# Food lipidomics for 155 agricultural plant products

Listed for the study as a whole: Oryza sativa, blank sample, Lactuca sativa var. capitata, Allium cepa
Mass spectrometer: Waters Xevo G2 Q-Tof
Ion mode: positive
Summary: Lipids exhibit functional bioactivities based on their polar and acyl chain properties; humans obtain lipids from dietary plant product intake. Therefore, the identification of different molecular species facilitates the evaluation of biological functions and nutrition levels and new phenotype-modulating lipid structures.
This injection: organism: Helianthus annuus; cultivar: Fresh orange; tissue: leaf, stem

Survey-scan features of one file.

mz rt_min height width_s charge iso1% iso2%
139.125 8.79 3.1e2 4 - - -
678.609 8.79 5.9e2 3 - - -
782.554 8.79 3.7e2 2 - - -
711.472 8.79 3.6e2 2 - - -
716.523 8.80 6.1e2 2 - - -
929.841 8.80 3.8e2 1 - - -
713.494 8.80 6.3e2 4 - - -
171.151 8.80 3.8e2 5 - - -
955.850 8.80 3.3e2 3 - - -
953.812 8.81 6.8e2 2 1 60 -
691.499 8.81 5.2e2 3 - - -
695.455 8.81 5.0e2 4 - - -
750.710 8.81 4.1e2 6 - - -
968.859 8.81 1.2e3 3 1 56 -
894.530 8.81 4.3e2 2 - - -
967.848 8.81 9.7e2 3 - - -
952.833 8.81 8.9e2 5 - - -
678.618 8.81 8.0e2 3 - - -
871.533 8.81 4.5e2 3 - - -
125.108 8.81 4.0e2 4 - - -
151.124 8.81 3.7e2 8 - - -
996.851 8.81 3.6e2 2 - - -
714.519 8.82 1.0e3 3 - - -
170.128 8.82 9.6e2 7 - - -
710.481 8.82 4.2e2 2 - - -
1113.745 8.82 6.7e2 5 - - -
758.563 8.82 5.6e2 2 - - -
1004.874 8.82 4.9e2 2 - - -
749.620 8.83 1.4e3 5 1 71 -
1065.933 8.83 1.1e3 4 - - -
895.529 8.83 3.9e2 3 - - -
931.774 8.83 3.3e2 2 - - -
980.864 8.83 3.3e2 2 - - -
129.102 8.83 8.6e2 1 - - -
967.831 8.83 8.3e2 2 - - -
749.647 8.83 8.2e2 2 - - -
872.585 8.83 5.8e2 2 - - -
1111.752 8.83 5.3e2 3 1 92 -
1027.829 8.83 4.5e2 3 - - -
689.495 8.83 3.6e2 2 - - -
536.441 8.84 1.2e3 2 - - -
964.825 8.84 6.5e2 4 1 48 -
855.733 8.84 3.9e2 3 - - -
1217.398 8.84 3.3e2 2 1 83 -
118.090 8.84 3.1e2 3 - - -
1005.860 8.84 9.9e2 5 1 80 -
852.780 8.84 9.4e2 2 1 61 -
1006.882 8.84 4.8e2 2 - - -
953.827 8.84 3.6e2 2 - - -
692.514 8.84 3.5e2 2 - - -
1025.894 8.85 9.3e2 5 - - -
891.833 8.85 5.8e2 2 - - -
1004.860 8.85 7.0e2 3 - - -
1050.900 8.85 5.6e2 2 - - -
756.551 8.85 4.6e2 2 - - -
338.343 8.85 4.3e2 5 - - -
383.371 8.85 4.2e2 3 - - -
199.166 8.85 3.8e2 2 - - -
852.798 8.85 6.4e2 2 - - -
695.466 8.85 5.6e2 3 - - -
111.092 8.85 4.9e2 4 - - -
718.539 8.85 4.6e2 2 - - -
893.531 8.86 7.2e2 2 - - -
395.361 8.86 5.3e2 2 - - -
690.502 8.86 1.2e3 5 - - -
917.826 8.86 1.2e3 1 1 71 -
929.833 8.86 4.9e2 1 - - -
691.628 8.86 4.8e2 1 - - -
965.806 8.86 3.8e2 6 - - -
279.160 8.86 3.5e2 4 - - -
207.157 8.86 3.4e2 1 - - -
967.868 8.86 3.2e2 2 - - -
791.740 8.87 1.3e3 5 - - -
691.516 8.87 6.0e2 8 - - -
879.808 8.87 5.5e2 3 - - -
713.500 8.87 3.6e2 2 - - -
881.619 8.87 3.1e2 3 - - -
892.829 8.87 3.1e2 4 - - -
147.932 8.87 1.1e3 17 - - -
688.489 8.87 1.1e3 3 - - -
188.955 8.87 8.7e2 2 - - -
149.025 8.87 8.4e2 7 - - -
690.612 8.87 5.4e2 3 - - -
903.804 8.87 4.1e2 1 - - -
851.760 8.87 4.0e2 1 - - -
853.774 8.87 3.2e2 3 - - -
1049.915 8.88 4.7e2 3 - - -
1065.922 8.88 4.1e2 2 - - -
892.528 8.88 3.2e2 2 - - -
750.626 8.88 4.3e2 1 - - -
791.772 8.88 4.2e2 2 - - -
833.795 8.88 3.9e2 2 - - -
782.571 8.88 3.7e2 1 - - -
792.735 8.88 3.2e2 2 - - -
409.385 8.89 4.6e2 1 - - -
1048.924 8.89 3.9e2 4 - - -
871.577 8.89 1.1e3 5 - - -
851.784 8.89 6.3e2 2 - - -
229.143 8.89 3.3e2 2 - - -
697.475 8.89 3.1e2 3 - - -
